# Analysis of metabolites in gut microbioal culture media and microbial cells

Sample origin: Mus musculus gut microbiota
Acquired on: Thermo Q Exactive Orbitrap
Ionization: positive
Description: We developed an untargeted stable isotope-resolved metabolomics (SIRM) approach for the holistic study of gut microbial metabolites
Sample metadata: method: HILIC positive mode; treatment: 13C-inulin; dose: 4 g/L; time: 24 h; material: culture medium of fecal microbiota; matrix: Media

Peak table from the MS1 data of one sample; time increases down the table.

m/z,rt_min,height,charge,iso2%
449.169,6.57,2.5e6,-,-
546.251,6.57,2.4e6,-,-
347.057,6.57,1.1e6,-,-
222.087,6.57,1.0e6,-,-
165.138,6.57,1.0e6,-,-
232.129,6.57,9.8e5,-,-
475.185,6.57,8.1e5,-,-
445.192,6.59,8.0e6,1,-
243.091,6.59,6.2e6,-,-
479.180,6.59,5.2e6,1,-
95.061,6.59,4.1e6,-,-
134.063,6.59,4.0e6,-,-
201.087,6.59,3.1e6,-,-
303.979,6.59,2.9e6,-,-
281.124,6.59,2.6e6,1,-
545.247,6.59,1.9e6,-,-
288.100,6.59,1.3e6,-,-
445.257,6.59,1.3e6,-,-
88.058,6.59,1.0e6,-,-
131.047,6.59,9.0e5,-,-
129.075,6.61,7.5e6,-,-
205.097,6.61,4.5e6,1,-
124.052,6.61,3.9e6,-,-
273.165,6.61,2.4e6,-,-
242.087,6.61,2.4e6,-,-
128.072,6.61,2.1e6,-,-
444.226,6.61,2.1e6,-,-
429.207,6.61,1.1e6,-,-
87.100,6.61,1.1e6,-,-
443.223,6.61,9.6e5,-,-
339.100,6.61,8.9e5,-,-
291.175,6.64,6.9e6,-,-
185.055,6.64,2.3e6,-,-
290.172,6.64,1.5e6,-,-
82.053,6.64,1.2e6,-,-
458.308,6.64,9.0e5,-,-
587.403,6.64,8.9e5,-,-
329.101,6.64,8.1e5,-,-
360.686,6.66,6.0e6,2,-
358.139,6.66,3.5e6,1,-
547.250,6.66,3.1e6,1,-
202.082,6.66,3.1e6,-,-
221.091,6.66,2.6e6,-,-
441.233,6.66,1.5e6,-,-
544.242,6.66,1.4e6,-,-
212.139,6.66,1.3e6,-,-
446.223,6.66,1.1e6,-,-
326.134,6.66,1.1e6,-,-
175.086,6.66,9.8e5,-,-
310.139,6.66,8.9e5,-,-
191.094,6.66,8.4e5,-,-
182.081,6.69,7.6e6,-,-
221.113,6.69,3.8e6,-,-
364.153,6.69,2.2e6,-,-
323.072,6.69,1.5e6,-,-
519.249,6.69,1.5e6,-,-
516.185,6.69,1.2e6,-,-
333.053,6.69,1.2e6,-,-
330.077,6.69,1.1e6,-,-
300.075,6.69,1.1e6,-,-
415.218,6.69,1.1e6,-,-
300.118,6.69,1.1e6,-,-
106.050,6.69,1.0e6,-,-
721.368,6.69,9.4e5,-,-
180.998,6.71,6.4e6,-,-
191.111,6.71,4.5e6,-,-
289.118,6.71,3.4e6,-,-
191.048,6.71,3.0e6,-,-
416.148,6.71,2.1e6,-,-
346.139,6.71,1.8e6,-,-
194.081,6.71,1.6e6,-,-
190.107,6.71,1.5e6,-,-
108.978,6.71,1.5e6,-,-
229.118,6.71,1.5e6,-,-
215.085,6.71,1.4e6,-,-
150.067,6.71,1.4e6,-,-
377.023,6.71,1.2e6,-,-
375.187,6.71,1.2e6,-,-
303.154,6.71,1.2e6,-,-
518.245,6.71,1.1e6,-,-
258.108,6.71,1.1e6,-,-
305.161,6.71,1.0e6,-,-
481.239,6.71,9.4e5,-,-
199.024,6.71,9.4e5,-,-
380.221,6.71,8.4e5,-,-
266.162,6.73,8.2e6,-,-
119.016,6.73,7.3e6,-,-
129.066,6.73,7.2e6,-,-
146.027,6.73,6.5e6,-,-
294.057,6.73,6.4e6,-,-
116.071,6.73,5.9e6,-,-
218.102,6.73,5.7e6,1,-
268.108,6.73,5.6e6,-,-
175.071,6.73,5.0e6,-,-
219.043,6.73,5.0e6,-,-
197.058,6.73,4.7e6,-,-
132.011,6.73,3.9e6,1,-
213.087,6.73,3.9e6,-,-
232.036,6.73,3.8e6,-,-
207.080,6.73,3.7e6,-,-
381.187,6.73,3.5e6,-,-
234.036,6.73,3.3e6,-,-
254.051,6.73,3.2e6,-,-
455.212,6.73,3.2e6,-,-
289.139,6.73,3.0e6,-,-
177.033,6.73,2.9e6,-,-
158.045,6.73,2.8e6,-,-
265.103,6.73,2.7e6,-,-
157.061,6.73,2.6e6,-,-
227.102,6.73,2.6e6,-,-
238.138,6.73,2.4e6,-,-
312.085,6.73,2.4e6,-,-
257.113,6.73,2.4e6,-,-
179.047,6.73,2.4e6,-,-
384.206,6.73,2.3e6,-,-
233.121,6.73,2.0e6,-,-
328.149,6.73,2.0e6,-,-
177.069,6.73,2.0e6,-,-
226.118,6.73,2.0e6,-,-
216.114,6.73,1.9e6,-,-
194.048,6.73,1.9e6,-,-
231.110,6.73,1.9e6,-,-
217.082,6.73,1.9e6,-,-
148.060,6.73,1.8e6,-,-
164.037,6.73,1.8e6,-,-
196.055,6.73,1.8e6,-,-
136.043,6.73,1.7e6,-,-
531.232,6.73,1.5e6,-,-
254.115,6.73,1.5e6,-,-
286.139,6.73,1.5e6,-,-
203.085,6.73,1.5e6,-,-
250.074,6.73,1.5e6,-,-
332.181,6.73,1.5e6,-,-
130.069,6.73,1.4e6,-,-
589.281,6.73,1.4e6,-,-
265.158,6.73,1.4e6,-,-
159.076,6.73,1.4e6,-,-
272.072,6.73,1.4e6,-,-
225.036,6.73,1.4e6,-,-
145.061,6.73,1.4e6,-,-
526.260,6.73,1.4e6,-,-
319.150,6.73,1.4e6,-,-
166.117,6.73,1.4e6,-,-
222.125,6.73,1.3e6,-,-
227.113,6.73,1.3e6,-,-
168.065,6.73,1.3e6,-,-
377.212,6.73,1.3e6,-,-
263.113,6.73,1.2e6,-,-
245.113,6.73,1.2e6,-,-
187.071,6.73,1.2e6,-,-
348.122,6.73,1.2e6,-,-
266.101,6.73,1.2e6,-,-
295.128,6.73,1.1e6,-,-
189.087,6.73,1.1e6,-,-
325.088,6.73,1.1e6,-,-
379.219,6.73,1.1e6,-,-
156.077,6.73,1.1e6,-,-
274.139,6.73,1.1e6,-,-
132.076,6.73,1.1e6,-,-
222.116,6.73,1.0e6,-,-
276.064,6.73,1.0e6,-,-
271.128,6.73,1.0e6,-,-
489.183,6.73,1.0e6,-,-
327.165,6.73,1.0e6,-,-
276.118,6.73,1.0e6,-,-
241.118,6.73,1.0e6,-,-
135.075,6.73,9.5e5,-,-
195.042,6.73,9.3e5,-,-
353.145,6.73,9.3e5,-,-
354.213,6.73,9.0e5,-,-
333.110,6.73,8.7e5,-,-
319.197,6.73,8.7e5,-,-
211.093,6.73,8.6e5,-,-
321.110,6.73,8.6e5,-,-
264.154,6.73,8.4e5,-,-
569.291,6.73,8.4e5,-,-
280.138,6.73,8.2e5,-,-
244.129,6.76,8.2e6,1,-
177.087,6.76,7.9e6,1,-
313.088,6.76,7.9e6,-,-
147.076,6.76,7.4e6,-,-
224.077,6.76,7.1e6,-,-
431.213,6.76,6.5e6,1,-
75.091,6.76,6.2e6,-,-
254.078,6.76,5.5e6,-,-
267.109,6.76,5.4e6,-,-
348.176,6.76,5.4e6,1,-
253.093,6.76,4.6e6,-,-
180.076,6.76,4.6e6,-,-
202.017,6.76,4.4e6,-,-
304.149,6.76,4.3e6,1,-
261.144,6.76,4.1e6,1,-
161.038,6.76,4.0e6,-,-
127.050,6.76,3.9e6,-,-
302.134,6.76,3.7e6,-,-
238.074,6.76,3.5e6,-,-
153.041,6.76,3.4e6,-,-
127.123,6.76,3.2e6,-,-
241.058,6.76,3.1e6,-,-
156.051,6.76,3.1e6,-,-
